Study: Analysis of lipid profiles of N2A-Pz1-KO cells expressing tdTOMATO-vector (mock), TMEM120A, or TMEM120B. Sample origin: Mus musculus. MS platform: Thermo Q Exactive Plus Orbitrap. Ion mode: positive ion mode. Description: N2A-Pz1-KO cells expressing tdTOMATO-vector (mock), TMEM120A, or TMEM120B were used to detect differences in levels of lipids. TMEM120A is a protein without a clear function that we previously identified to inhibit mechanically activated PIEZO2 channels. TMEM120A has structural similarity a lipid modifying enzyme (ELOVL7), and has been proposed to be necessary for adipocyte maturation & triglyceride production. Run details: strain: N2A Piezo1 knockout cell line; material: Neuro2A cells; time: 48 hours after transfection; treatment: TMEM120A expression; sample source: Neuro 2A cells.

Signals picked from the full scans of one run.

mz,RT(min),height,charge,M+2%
1013.6200,14.89,7.9e5,1,-
804.6834,14.90,4.3e6,1,-
997.6251,14.90,3.1e6,1,-
598.5764,14.91,7.4e6,1,7
666.6024,14.91,5.4e6,1,-
830.6987,14.92,4.4e6,-,-
536.5761,14.92,3.0e6,1,-
624.5920,14.92,1.7e6,1,-
788.6521,14.92,1.3e6,1,12
858.6936,14.92,9.3e5,1,-
831.7021,14.97,2.4e6,-,-
565.6025,14.98,1.8e7,1,-
846.6937,14.98,5.5e6,-,-
652.7069,14.98,4.2e6,1,11
667.7260,14.98,2.8e6,1,-
830.6637,14.99,1.1e6,1,-
567.6093,15.00,1.4e6,-,-
872.7091,15.01,1.6e7,1,-
650.6438,15.01,8.5e6,1,12
630.6025,15.01,6.3e6,-,-
666.7225,15.01,5.8e6,-,-
847.6971,15.01,3.0e6,1,-
631.6059,15.04,2.6e6,-,-
899.7282,15.04,1.9e6,-,-
632.6330,15.04,1.2e6,-,-
702.6600,15.04,7.8e5,-,-
898.7248,15.07,3.2e6,-,-
604.5291,15.07,1.4e6,-,-
657.6214,15.07,1.1e6,-,-
607.5656,15.07,9.0e5,1,-
583.5655,15.08,9.5e6,1,9
642.6026,15.08,5.4e6,1,8
565.5552,15.08,3.6e6,1,9
668.6180,15.10,3.8e6,1,10
656.6179,15.11,2.3e6,-,-
600.5920,15.13,8.8e6,1,9
609.5810,15.13,2.3e6,1,-
591.5705,15.13,7.9e5,1,-
579.6182,15.16,2.3e6,1,8
626.6076,15.17,4.9e6,1,-
694.6336,15.17,1.2e6,-,-
680.7382,15.17,1.1e6,1,12
832.7147,15.20,1.6e6,1,-
858.7302,15.21,1.1e6,1,-
668.5816,15.22,7.9e5,1,-
874.7203,15.27,2.7e6,1,-
647.4581,15.27,1.2e6,-,-
754.6488,15.27,9.4e5,1,18
593.9415,15.27,9.3e5,-,-
658.6337,15.30,9.3e6,1,11
900.7404,15.30,5.0e6,1,18
670.6336,15.30,2.6e6,1,-
926.7562,15.30,1.3e6,1,-
369.3511,15.31,3.2e6,1,-
728.7119,15.31,7.7e5,-,-
663.5889,15.32,8.6e5,1,-
684.6492,15.33,1.4e6,1,-
593.5862,15.34,1.1e6,1,10
611.5968,15.35,3.0e6,1,-
696.6492,15.35,2.8e6,1,-
637.6124,15.36,9.4e5,1,12
570.5452,15.37,1.8e6,1,7
628.6233,15.38,3.4e6,1,10
655.6424,15.38,9.6e5,1,-
722.6649,15.38,9.0e5,1,-
654.6389,15.41,2.0e6,-,-
596.5608,15.41,1.5e6,1,6
826.7123,15.42,7.8e5,1,17
852.7278,15.47,9.2e5,-,-
928.7718,15.52,1.7e6,1,19
686.6650,15.56,3.8e6,1,11
698.6648,15.56,3.7e6,1,11
954.7875,15.56,9.3e5,1,-
639.6280,15.58,1.4e6,1,10
724.6805,15.59,2.3e6,1,9
656.6545,15.62,1.4e6,1,-
682.6701,15.65,8.7e5,1,7
812.6543,15.67,6.6e6,1,-
598.5763,15.67,2.6e6,1,8
814.6607,15.69,1.2e6,-,-
624.5919,15.70,9.2e5,1,6
956.8030,15.80,1.2e6,1,19
877.7820,15.81,2.2e6,1,17
726.6961,15.82,1.8e6,-,-
870.7382,15.82,1.1e6,1,-
740.6753,15.83,1.2e6,-,-
982.8185,15.84,1.1e6,1,-
752.7116,15.85,8.6e5,1,-
727.6995,15.86,8.7e5,1,-
766.6908,15.87,1.3e6,1,13
792.7064,15.93,8.0e5,1,13
556.5658,15.94,2.0e7,1,8
539.5393,15.94,2.8e6,1,8
561.5208,15.94,1.9e6,-,-
582.5813,15.97,9.8e6,1,7
626.6074,15.98,1.2e6,1,10
587.5364,15.98,8.0e5,1,9
608.5968,16.01,2.2e6,1,6
768.7066,16.09,3.8e6,1,15
1010.8499,16.09,8.3e5,-,-
570.5814,16.10,1.5e6,1,8
898.7695,16.12,1.8e6,1,19
880.7168,16.13,1.0e6,1,22
688.5866,16.14,1.9e6,1,12
794.7222,16.15,5.2e6,1,15
924.7852,16.15,1.2e6,1,-
820.7377,16.20,3.2e6,1,-
738.6022,16.22,1.6e6,-,-
856.7588,16.24,8.8e5,1,17
714.6021,16.25,1.6e6,1,13
739.6055,16.25,8.7e5,-,-
924.8211,16.25,7.9e5,1,22
584.5970,16.29,2.8e7,1,9
589.5518,16.29,2.6e6,1,9
846.7532,16.29,1.2e6,1,-
884.8263,16.29,7.9e5,-,-
612.6281,16.30,1.1e6,1,11
567.5704,16.31,3.0e6,1,8
610.6122,16.32,5.4e6,1,6
796.7375,16.38,8.0e6,1,16
834.7519,16.40,1.9e6,1,16
926.8001,16.42,1.4e6,1,-
913.8904,16.42,1.2e6,1,-
830.7999,16.43,1.3e7,-,-
832.8062,16.43,7.8e5,1,-
829.7967,16.45,2.4e7,-,-
822.7533,16.45,1.3e7,1,16
831.8031,16.45,3.8e6,-,-
828.7907,16.45,1.5e6,-,-
857.8277,16.45,1.3e6,1,17
899.8748,16.45,1.3e6,-,-
598.6122,16.45,8.8e5,-,-
723.6612,16.49,1.1e7,1,13
848.7683,16.50,8.8e6,1,-
716.6175,16.50,4.9e6,1,13
369.3508,16.50,3.6e6,1,-
884.7895,16.57,1.8e6,1,18
874.7841,16.57,3.1e6,1,-
754.7269,16.57,1.9e6,1,15
910.8053,16.60,7.9e5,1,-
836.7689,16.61,8.9e5,1,17
780.7426,16.64,2.0e6,1,-
612.6279,16.66,1.1e7,1,10
595.6015,16.66,9.5e5,1,-
862.7842,16.66,7.7e5,1,-
617.5831,16.67,1.1e6,1,10
900.7996,16.70,8.3e5,-,-
806.7584,16.70,8.1e5,1,-
829.7241,16.73,9.7e5,1,17
824.7689,16.74,1.3e7,1,17
688.6014,16.75,9.8e5,1,14
850.7843,16.78,1.9e7,1,19
855.7393,16.79,1.5e6,1,17
920.8622,16.79,9.8e5,-,-
934.8780,16.79,8.6e5,1,-
881.7549,16.83,1.1e6,-,-
876.7997,16.84,1.4e7,1,21
664.6015,16.88,1.1e6,1,13
912.8207,16.89,1.6e6,1,-
714.6170,16.90,1.8e6,1,-
902.8153,16.91,4.4e6,1,23
782.7584,16.95,6.9e6,1,16
537.5234,16.95,8.1e5,1,-
509.4922,16.96,8.0e5,1,-
813.7291,16.97,9.5e5,1,-
864.8001,16.97,9.3e5,1,-
809.7773,16.98,5.0e6,-,-
810.7799,17.01,1.4e6,-,-
808.7740,17.02,8.9e6,-,-
690.6172,17.02,1.0e7,1,13
695.5724,17.03,1.0e6,1,13
834.7896,17.05,3.9e6,1,15
640.6017,17.05,3.1e6,1,11
369.3509,17.06,2.2e7,1,4
645.5570,17.08,9.6e5,1,12
852.8001,17.11,1.1e7,1,-
857.7554,17.15,8.3e5,-,-
860.8052,17.15,8.9e5,1,-
666.6173,17.16,9.1e6,1,12
883.7708,17.16,1.2e6,1,21
878.8156,17.18,1.5e7,1,20
671.5724,17.19,9.4e5,1,14
909.7863,17.22,8.1e5,1,-
904.8311,17.24,8.9e6,1,21
930.8467,17.29,2.1e6,1,-
692.6331,17.30,1.3e6,1,9
654.6174,17.30,9.0e5,1,-
815.7449,17.32,1.4e6,1,17
810.7898,17.33,1.3e7,1,-
894.8833,17.33,1.1e6,1,22
880.8673,17.34,1.1e6,1,21
537.5234,17.34,2.1e6,1,9
793.7632,17.34,9.5e5,1,-
842.7636,17.37,1.0e6,-,-
836.8052,17.40,1.8e7,1,18
841.7602,17.40,1.8e6,-,-
563.5390,17.40,1.2e6,1,-
906.8827,17.40,1.2e6,1,-
920.8988,17.42,1.2e6,1,21
867.7758,17.42,9.3e5,-,-
